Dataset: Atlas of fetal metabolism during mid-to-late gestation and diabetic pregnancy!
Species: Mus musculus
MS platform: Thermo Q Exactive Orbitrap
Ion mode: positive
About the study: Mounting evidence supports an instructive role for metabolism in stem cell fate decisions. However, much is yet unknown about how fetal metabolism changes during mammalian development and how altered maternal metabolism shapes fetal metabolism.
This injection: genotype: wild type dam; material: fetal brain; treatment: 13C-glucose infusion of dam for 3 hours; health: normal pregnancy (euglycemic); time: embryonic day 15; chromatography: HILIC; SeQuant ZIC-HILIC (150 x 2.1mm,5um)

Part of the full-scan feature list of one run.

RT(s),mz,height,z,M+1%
1387,132.0764,2.0e4,-,-
1387,245.2004,1.2e4,-,-
1387,186.9519,1.1e4,-,-
1390,218.2106,6.8e4,1,13
1390,226.1584,1.7e4,-,-
1390,144.0804,1.3e4,-,-
1390,195.1125,1.0e4,-,-
1390,198.0907,1.0e4,-,-
1390,139.1225,8.9e3,-,-
1390,219.1483,8.7e3,-,-
1390,313.3199,8.3e3,-,-
1394,122.0599,5.5e4,-,-
1394,184.1690,1.8e4,-,-
1398,212.1263,3.4e4,-,-
1398,138.0658,1.7e4,-,-
1398,198.0545,8.3e3,-,-
1398,116.1069,3.7e3,-,-
1401,171.0529,9.3e3,-,-
1401,147.0548,4.9e3,-,-
1401,240.0470,4.8e3,-,-
1405,136.1117,6.8e3,-,-
1405,183.9919,3.9e3,-,-
1405,193.1427,3.2e3,-,-
1408,391.9587,2.0e4,-,-
1408,196.0122,1.5e4,-,-
1408,147.0759,1.4e4,-,-
1408,169.0013,1.1e4,-,-
1408,181.9964,9.8e3,-,-
1408,614.5693,8.3e3,-,-
1408,298.3454,6.4e3,-,-
1408,371.0275,5.8e3,-,-
1408,642.6000,5.0e3,-,-
1408,299.3041,5.0e3,-,-
1408,170.9968,4.5e3,-,-
1408,300.9270,4.4e3,-,-
1408,129.0655,4.1e3,-,-
1412,151.0320,5.9e3,-,-
1416,212.0099,1.6e4,-,-
1419,180.9810,1.6e4,-,-
1419,164.9700,9.1e3,-,-
1419,270.3141,7.8e3,-,-
1419,196.9943,4.5e3,-,-
1419,216.9784,4.3e3,-,-
1419,240.1348,3.0e3,-,-
1423,178.9856,4.0e4,-,-
1423,242.2831,2.2e4,1,18
1423,200.9674,1.7e4,-,-
1423,194.0046,4.7e3,-,-
1430,361.2105,3.9e3,-,-
1430,156.9900,3.4e3,-,-
1434,214.2520,1.7e4,-,-
1437,193.0013,7.7e4,-,-
1437,295.9714,6.1e3,-,-
1437,188.9475,4.5e3,-,-
1441,194.9967,2.8e4,-,-
1441,210.0277,1.0e4,-,-
1441,198.0075,6.0e3,-,-
1441,239.2357,3.8e3,-,-
1441,225.1836,3.8e3,-,-
1441,181.0139,3.6e3,-,-
1441,178.1148,2.9e3,-,-
1445,212.0725,8.2e3,-,-
1445,212.0238,4.8e3,-,-
1445,241.1788,3.6e3,-,-
1445,167.0811,3.3e3,-,-
1448,207.0169,1.1e4,-,-
1448,244.2623,4.7e3,-,-
1448,141.0653,4.2e3,-,-
1448,239.1629,3.5e3,-,-
1452,495.9322,4.3e3,-,-
1456,209.0121,4.2e3,-,-
1456,285.1794,3.2e3,-,-
1459,199.0961,3.5e3,-,-
1459,138.0544,3.2e3,-,-
1463,247.2255,3.8e3,-,-
1463,347.1948,3.1e3,-,-
1466,306.2986,4.0e3,-,-
1466,364.3399,3.7e3,-,-
1466,119.0854,3.6e3,-,-
1470,223.1682,3.7e3,-,-
1477,212.1731,1.5e4,-,-
1477,323.1685,3.8e3,-,-
1481,327.1689,3.9e3,-,-
1481,253.1467,3.8e3,-,-
1481,268.1894,3.7e3,-,-
1481,297.2408,3.3e3,-,-
1485,171.0529,6.6e3,-,-
1485,212.1109,5.5e3,-,-
1485,316.2830,3.9e3,-,-
1488,212.0627,2.2e4,-,-
1488,230.1298,6.7e3,-,-
1488,258.2779,6.4e3,-,-
1488,209.1935,5.5e3,-,-
1488,452.3927,5.0e3,-,-
1488,242.1741,4.2e3,-,-
1488,191.1272,4.1e3,-,-
1488,126.0740,3.8e3,-,-
1488,422.1828,3.6e3,-,-
1488,285.1793,3.5e3,-,-
1488,333.1879,3.5e3,-,-
